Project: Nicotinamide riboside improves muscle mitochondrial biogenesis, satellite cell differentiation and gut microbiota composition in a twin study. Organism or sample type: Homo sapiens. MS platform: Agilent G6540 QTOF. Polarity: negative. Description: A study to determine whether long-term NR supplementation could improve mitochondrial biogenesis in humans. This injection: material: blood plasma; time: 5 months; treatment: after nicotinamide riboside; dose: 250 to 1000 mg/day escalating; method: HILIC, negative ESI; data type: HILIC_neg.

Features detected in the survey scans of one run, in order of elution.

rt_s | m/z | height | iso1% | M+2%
441 | 519.000 | 9.8e2 | - | -
441 | 370.994 | 1.0e3 | - | -
442 | 318.985 | 1.4e3 | - | -
442 | 423.001 | 1.1e3 | - | -
442 | 392.988 | 1.0e3 | - | -
442 | 460.998 | 9.9e2 | - | -
442 | 268.988 | 1.5e3 | - | -
442 | 672.997 | 9.6e2 | - | -
442 | 587.004 | 9.6e2 | - | -
443 | 546.998 | 1.3e3 | - | -
444 | 604.999 | 1.0e3 | - | -
444 | 713.009 | 9.5e2 | - | -
444 | 526.995 | 1.3e3 | - | -
444 | 683.003 | 9.9e2 | - | -
444 | 304.993 | 9.8e2 | - | -
445 | 432.995 | 1.2e3 | - | -
445 | 548.996 | 1.1e3 | - | -
445 | 422.996 | 1.1e3 | - | -
445 | 382.994 | 1.1e3 | - | -
445 | 485.000 | 1.0e3 | - | -
445 | 240.992 | 9.7e2 | - | -
446 | 474.991 | 1.2e3 | - | -
446 | 518.995 | 1.1e3 | - | -
446 | 322.995 | 1.0e3 | - | -
446 | 516.999 | 1.0e3 | - | -
446 | 482.992 | 9.9e2 | - | -
446 | 336.991 | 9.9e2 | - | -
447 | 417.001 | 1.1e3 | - | -
447 | 226.992 | 1.1e3 | - | -
447 | 636.999 | 1.1e3 | - | -
447 | 342.987 | 1.0e3 | - | -
447 | 502.997 | 1.0e3 | - | -
447 | 649.002 | 1.0e3 | - | -
447 | 524.995 | 9.8e2 | - | -
447 | 368.996 | 9.8e2 | - | -
447 | 562.997 | 9.7e2 | - | -
447 | 292.988 | 1.1e3 | - | -
447 | 470.997 | 1.0e3 | - | -
447 | 446.993 | 9.6e2 | - | -
448 | 454.999 | 1.4e3 | - | -
448 | 316.999 | 1.0e3 | - | -
448 | 743.001 | 1.0e3 | - | -
448 | 496.998 | 9.9e2 | - | -
449 | 324.996 | 1.3e3 | - | -
449 | 314.990 | 1.1e3 | - | -
449 | 604.996 | 1.0e3 | - | -
449 | 418.994 | 1.1e3 | - | -
449 | 468.996 | 1.0e3 | - | -
449 | 534.996 | 1.0e3 | - | -
450 | 294.986 | 1.3e3 | - | -
450 | 384.995 | 1.1e3 | - | -
450 | 434.995 | 1.0e3 | - | -
450 | 714.999 | 9.8e2 | - | -
450 | 550.991 | 1.2e3 | - | -
451 | 1033.991 | 1.3e3 | - | -
451 | 386.991 | 1.2e3 | - | -
451 | 306.999 | 1.2e3 | - | -
451 | 532.997 | 1.1e3 | - | -
451 | 456.995 | 1.1e3 | - | -
451 | 515.001 | 1.0e3 | - | -
451 | 629.003 | 1.0e3 | - | -
451 | 597.003 | 9.9e2 | - | -
451 | 747.008 | 9.6e2 | - | -
451 | 340.998 | 9.6e2 | - | -
452 | 614.995 | 9.5e2 | - | -
452 | 340.991 | 9.9e2 | - | -
453 | 390.998 | 1.1e3 | - | -
453 | 556.999 | 1.1e3 | - | -
454 | 518.999 | 9.7e2 | - | -
455 | 160.842 | 1.3e3 | - | -
456 | 318.983 | 1.2e3 | - | -
456 | 162.839 | 1.1e3 | - | -
456 | 452.997 | 1.0e3 | - | -
456 | 320.999 | 1.0e3 | - | -
457 | 458.990 | 1.2e3 | - | -
457 | 262.993 | 9.9e2 | - | -
458 | 438.994 | 1.2e3 | - | -
458 | 259.000 | 1.2e3 | - | -
458 | 336.993 | 1.0e3 | - | -
459 | 368.989 | 1.4e3 | - | -
459 | 623.000 | 1.1e3 | - | -
459 | 226.994 | 1.1e3 | - | -
459 | 384.990 | 1.0e3 | - | -
460 | 350.997 | 1.3e3 | - | -
460 | 697.001 | 1.1e3 | - | -
460 | 695.007 | 1.0e3 | - | -
460 | 416.996 | 1.2e3 | - | -
460 | 454.995 | 1.2e3 | - | -
460 | 344.984 | 1.1e3 | - | -
460 | 506.996 | 1.0e3 | - | -
461 | 436.997 | 1.0e3 | - | -
461 | 482.996 | 1.0e3 | - | -
461 | 572.999 | 1.3e3 | - | -
461 | 244.989 | 1.2e3 | - | -
461 | 338.996 | 1.1e3 | - | -
461 | 435.002 | 9.7e2 | - | -
462 | 250.996 | 1.3e3 | - | -
462 | 296.998 | 9.8e2 | - | -
462 | 324.993 | 9.7e2 | - | -
462 | 424.993 | 9.7e2 | - | -
463 | 661.001 | 9.9e2 | - | -
463 | 376.993 | 1.2e3 | - | -
463 | 504.999 | 1.1e3 | - | -
463 | 488.995 | 1.1e3 | - | -
463 | 723.001 | 9.5e2 | - | -
464 | 564.997 | 1.2e3 | - | -
464 | 518.994 | 1.2e3 | - | -
464 | 364.992 | 1.0e3 | - | -
464 | 406.995 | 9.8e2 | - | -
465 | 468.995 | 1.1e3 | - | -
465 | 402.994 | 1.0e3 | - | -
465 | 537.001 | 9.9e2 | - | -
465 | 334.993 | 9.7e2 | - | -
465 | 212.996 | 9.7e2 | - | -
465 | 322.995 | 9.7e2 | - | -
466 | 450.994 | 1.1e3 | - | -
466 | 668.999 | 1.0e3 | - | -
466 | 638.990 | 9.9e2 | - | -
466 | 448.997 | 9.9e2 | - | -
466 | 500.992 | 9.8e2 | - | -
467 | 452.993 | 1.0e3 | - | -
467 | 566.997 | 1.2e3 | - | -
467 | 424.989 | 1.1e3 | - | -
467 | 633.001 | 1.1e3 | - | -
468 | 586.999 | 1.0e3 | - | -
468 | 877.006 | 9.8e2 | - | -
469 | 472.990 | 1.1e3 | - | -
469 | 423.000 | 1.0e3 | - | -
469 | 346.993 | 1.1e3 | - | -
469 | 340.996 | 1.1e3 | - | -
469 | 296.996 | 1.1e3 | - | -
469 | 503.002 | 1.0e3 | - | -
469 | 655.001 | 9.7e2 | - | -
470 | 482.992 | 1.1e3 | - | -
470 | 390.998 | 1.0e3 | - | -
471 | 400.994 | 1.2e3 | - | -
471 | 420.996 | 1.1e3 | - | -
471 | 408.994 | 1.3e3 | - | -
471 | 370.996 | 1.0e3 | - | -
472 | 338.998 | 1.0e3 | - | -
472 | 622.999 | 1.0e3 | - | -
472 | 604.998 | 9.9e2 | - | -
472 | 434.995 | 1.2e3 | - | -
472 | 630.998 | 1.0e3 | - | -
473 | 268.986 | 1.4e3 | - | -
473 | 532.996 | 1.3e3 | - | -
473 | 550.994 | 9.7e2 | - | -
474 | 324.993 | 1.1e3 | - | -
474 | 470.996 | 1.1e3 | - | -
474 | 428.995 | 1.0e3 | - | -
474 | 486.994 | 9.5e2 | - | -
474 | 614.991 | 1.1e3 | - | -
474 | 426.992 | 1.0e3 | - | -
474 | 294.989 | 1.0e3 | - | -
475 | 402.993 | 1.0e3 | - | -
475 | 702.993 | 9.8e2 | - | -
475 | 558.993 | 9.6e2 | - | -
475 | 268.989 | 1.0e3 | - | -
475 | 346.814 | 9.6e2 | - | -
476 | 354.991 | 1.2e3 | - | -
476 | 250.995 | 1.0e3 | - | -
477 | 396.994 | 1.2e3 | - | -
477 | 244.987 | 1.2e3 | - | -
477 | 490.995 | 1.1e3 | - | -
477 | 498.992 | 1.0e3 | - | -
477 | 596.995 | 1.0e3 | - | -
477 | 672.997 | 9.8e2 | - | -
478 | 308.995 | 1.3e3 | - | -
478 | 406.995 | 1.1e3 | - | -
478 | 452.996 | 1.1e3 | - | -
478 | 512.995 | 1.1e3 | - | -
478 | 536.996 | 1.2e3 | - | -
478 | 318.986 | 1.1e3 | - | -
478 | 466.994 | 1.1e3 | - | -
478 | 388.995 | 1.0e3 | - | -
478 | 548.998 | 1.0e3 | - | -
478 | 398.996 | 1.0e3 | - | -
478 | 694.993 | 9.6e2 | - | -
479 | 682.999 | 9.7e2 | - | -
480 | 473.001 | 1.3e3 | - | -
480 | 344.988 | 1.1e3 | - | -
480 | 638.998 | 1.1e3 | - | -
480 | 456.994 | 1.0e3 | - | -
480 | 302.991 | 1.0e3 | - | -
481 | 464.999 | 1.1e3 | - | -
482 | 448.996 | 1.2e3 | - | -
482 | 418.991 | 1.1e3 | - | -
482 | 356.996 | 1.1e3 | - | -
482 | 554.997 | 1.0e3 | - | -
482 | 294.986 | 1.3e3 | - | -
482 | 482.998 | 1.2e3 | - | -
482 | 376.993 | 1.2e3 | - | -
482 | 665.001 | 9.7e2 | - | -
483 | 350.991 | 1.5e3 | - | -
483 | 226.996 | 1.0e3 | - | -
483 | 436.989 | 9.7e2 | - | -
483 | 608.998 | 9.6e2 | - | -
483 | 582.998 | 1.1e3 | - | -
483 | 773.005 | 1.0e3 | - | -
483 | 336.986 | 9.6e2 | - | -
484 | 516.996 | 1.0e3 | - | -
485 | 134.865 | 1.0e3 | - | -
486 | 324.993 | 1.2e3 | - | -
486 | 402.998 | 1.0e3 | - | -
488 | 372.902 | 1.2e3 | - | -
488 | 438.992 | 1.1e3 | - | -
491 | 406.993 | 9.9e2 | - | -
491 | 338.996 | 1.2e3 | - | -
493 | 160.842 | 1.1e3 | - | -
493 | 346.994 | 9.9e2 | - | -
493 | 334.993 | 9.6e2 | - | -
494 | 132.868 | 1.1e3 | - | -
494 | 651.005 | 1.0e3 | - | -
494 | 309.000 | 9.8e2 | - | -
495 | 292.987 | 1.2e3 | - | -
496 | 374.989 | 1.1e3 | - | -
496 | 318.990 | 1.1e3 | - | -
496 | 555.002 | 1.0e3 | - | -
497 | 268.987 | 1.4e3 | - | -
497 | 468.989 | 1.1e3 | - | -
497 | 488.994 | 1.0e3 | - | -
499 | 466.995 | 1.1e3 | - | -
499 | 526.997 | 1.1e3 | - | -
499 | 416.998 | 1.1e3 | - | -
499 | 300.994 | 1.0e3 | - | -
499 | 598.991 | 9.7e2 | - | -
500 | 370.998 | 1.0e3 | - | -
500 | 294.987 | 1.2e3 | - | -
500 | 388.988 | 1.0e3 | - | -
501 | 432.992 | 1.2e3 | - | -
501 | 296.997 | 1.0e3 | - | -
502 | 376.983 | 1.4e3 | - | -
502 | 336.994 | 1.2e3 | - | -
502 | 619.005 | 9.7e2 | - | -
502 | 470.995 | 1.2e3 | - | -
503 | 540.989 | 1.1e3 | - | -
504 | 554.994 | 1.0e3 | - | -
504 | 532.997 | 1.0e3 | - | -
504 | 382.995 | 1.0e3 | - | -
504 | 404.996 | 9.7e2 | - | -
505 | 318.983 | 1.1e3 | - | -
505 | 304.990 | 1.0e3 | - | -
505 | 162.839 | 1.3e3 | - | -
505 | 420.992 | 1.3e3 | - | -
505 | 504.998 | 1.0e3 | - | -
505 | 398.996 | 9.5e2 | - | -
506 | 276.993 | 1.2e3 | - | -
506 | 450.993 | 1.2e3 | - | -
506 | 468.994 | 9.9e2 | - | -
507 | 500.992 | 1.1e3 | - | -
507 | 348.992 | 9.9e2 | - | -
507 | 418.991 | 9.7e2 | - | -
507 | 631.006 | 1.1e3 | - | -
508 | 244.986 | 1.3e3 | - | -
508 | 540.995 | 1.1e3 | - | -
509 | 402.991 | 9.9e2 | - | -
509 | 444.991 | 9.5e2 | - | -
509 | 362.991 | 9.5e2 | - | -
510 | 598.999 | 1.0e3 | - | -
510 | 488.990 | 9.9e2 | - | -
510 | 423.001 | 9.7e2 | - | -
510 | 432.999 | 9.9e2 | - | -
510 | 471.000 | 9.8e2 | - | -
511 | 522.994 | 1.0e3 | - | -
511 | 424.991 | 1.0e3 | - | -
511 | 505.003 | 1.0e3 | - | -
511 | 661.002 | 1.0e3 | - | -
512 | 324.992 | 1.2e3 | - | -
513 | 453.000 | 1.1e3 | - | -
513 | 484.996 | 1.2e3 | - | -
515 | 276.993 | 1.2e3 | - | -
515 | 418.991 | 1.1e3 | - | -
515 | 550.992 | 1.0e3 | - | -
515 | 262.993 | 9.8e2 | - | -
515 | 448.998 | 9.7e2 | - | -
516 | 244.987 | 1.4e3 | - | -
516 | 490.993 | 1.1e3 | - | -
517 | 440.995 | 1.2e3 | - | -
517 | 338.992 | 1.1e3 | - | -
517 | 344.981 | 1.0e3 | - | -
518 | 386.990 | 1.3e3 | - | -
518 | 472.996 | 1.1e3 | - | -
518 | 636.996 | 1.0e3 | - | -
519 | 324.990 | 1.1e3 | - | -
520 | 368.994 | 1.1e3 | - | -
520 | 344.991 | 1.1e3 | - | -
520 | 388.996 | 1.0e3 | - | -
520 | 585.000 | 9.9e2 | - | -
521 | 434.995 | 1.0e3 | - | -
521 | 604.998 | 1.0e3 | - | -
521 | 631.004 | 1.1e3 | - | -
521 | 637.005 | 1.0e3 | - | -
522 | 296.993 | 1.0e3 | - | -
522 | 554.997 | 1.0e3 | - | -
522 | 294.985 | 1.2e3 | - | -
522 | 380.997 | 1.0e3 | - | -
522 | 649.002 | 1.0e3 | - | -
522 | 262.994 | 1.0e3 | - | -
523 | 356.992 | 1.2e3 | - | -
523 | 400.994 | 1.1e3 | - | -
523 | 581.003 | 1.0e3 | - | -
524 | 342.989 | 1.1e3 | - | -
524 | 392.992 | 9.8e2 | - | -
524 | 367.001 | 9.7e2 | - | -
524 | 414.998 | 9.9e2 | - | -
525 | 454.996 | 1.2e3 | - | -
525 | 546.999 | 1.1e3 | - | -
525 | 481.001 | 1.0e3 | - | -
525 | 567.004 | 9.8e2 | - | -
526 | 342.996 | 9.8e2 | - | -
526 | 729.004 | 1.0e3 | - | -
527 | 362.993 | 1.0e3 | - | -
527 | 414.991 | 9.7e2 | - | -
527 | 390.998 | 1.4e3 | - | -
527 | 368.990 | 1.2e3 | - | -
527 | 92.007 | 9.8e2 | - | -
528 | 314.991 | 1.4e3 | - | -
528 | 364.990 | 1.0e3 | - | -
528 | 570.998 | 9.9e2 | - | -
528 | 280.983 | 9.8e2 | - | -
529 | 374.990 | 1.4e3 | - | -
529 | 558.993 | 1.1e3 | - | -
529 | 470.995 | 1.1e3 | - | -
529 | 382.994 | 1.0e3 | - | -
529 | 534.996 | 9.8e2 | - | -
529 | 318.985 | 1.4e3 | - | -
529 | 402.997 | 1.1e3 | - | -
529 | 113.989 | 9.6e2 | - | -
529 | 226.994 | 9.6e2 | - | -
530 | 400.994 | 1.1e3 | - | -
530 | 504.999 | 1.0e3 | - | -
530 | 458.992 | 1.2e3 | - | -
530 | 540.995 | 1.0e3 | - | -
530 | 320.997 | 9.9e2 | - | -
531 | 428.997 | 1.2e3 | - | -
531 | 344.991 | 1.1e3 | - | -
531 | 492.998 | 9.9e2 | - | -
532 | 404.994 | 1.0e3 | - | -
532 | 572.997 | 1.0e3 | - | -
532 | 350.990 | 1.3e3 | - | -
532 | 522.998 | 1.1e3 | - | -
533 | 324.994 | 1.2e3 | - | -
533 | 422.997 | 1.2e3 | - | -
533 | 296.998 | 1.0e3 | - | -
533 | 548.999 | 9.8e2 | - | -
533 | 244.990 | 1.0e3 | - | -
534 | 300.993 | 1.2e3 | - | -
534 | 406.994 | 1.0e3 | - | -
535 | 450.993 | 1.1e3 | - | -
535 | 432.997 | 1.1e3 | - | -
537 | 264.991 | 1.2e3 | - | -
537 | 286.987 | 1.0e3 | - | -
537 | 426.992 | 9.8e2 | - | -
537 | 537.001 | 1.1e3 | - | -
537 | 490.998 | 1.0e3 | - | -
537 | 532.997 | 1.0e3 | - | -
537 | 630.996 | 9.8e2 | - | -
538 | 338.995 | 1.3e3 | - | -
538 | 458.993 | 1.1e3 | - | -
538 | 622.997 | 9.7e2 | - | -
539 | 704.997 | 9.9e2 | - | -
539 | 861.013 | 9.9e2 | - | -
539 | 348.996 | 9.7e2 | - | -
540 | 456.997 | 1.3e3 | - | -
540 | 318.988 | 1.2e3 | - | -
540 | 386.992 | 1.3e3 | - | -
541 | 244.987 | 1.4e3 | - | -
541 | 338.998 | 9.5e2 | - | -
541 | 562.998 | 9.9e2 | - | -
541 | 583.001 | 9.6e2 | - | -
542 | 486.997 | 1.1e3 | - | -
542 | 522.991 | 1.1e3 | - | -
542 | 434.993 | 1.0e3 | - | -
543 | 438.995 | 1.1e3 | - | -
543 | 350.996 | 1.0e3 | - | -
543 | 434.998 | 1.0e3 | - | -
543 | 546.993 | 1.0e3 | - | -
543 | 400.998 | 9.8e2 | - | -
544 | 358.994 | 1.4e3 | - | -
544 | 306.998 | 1.1e3 | - | -
544 | 520.999 | 9.8e2 | - | -
544 | 468.996 | 1.1e3 | - | -
545 | 294.987 | 1.2e3 | - | -
545 | 314.989 | 1.2e3 | - | -
545 | 514.998 | 1.0e3 | - | -
545 | 646.999 | 1.0e3 | - | -
546 | 440.996 | 1.1e3 | - | -
546 | 554.995 | 1.0e3 | - | -
546 | 536.994 | 9.6e2 | - | -
547 | 466.994 | 1.1e3 | - | -
547 | 332.996 | 1.1e3 | - | -
547 | 212.996 | 9.7e2 | - | -
547 | 659.002 | 9.6e2 | - | -
548 | 341.001 | 1.2e3 | - | -
548 | 384.994 | 1.1e3 | - | -
548 | 458.994 | 1.1e3 | - | -
548 | 512.995 | 9.9e2 | - | -
549 | 386.989 | 1.2e3 | - | -
549 | 256.987 | 1.0e3 | - | -
549 | 438.993 | 1.0e3 | - | -
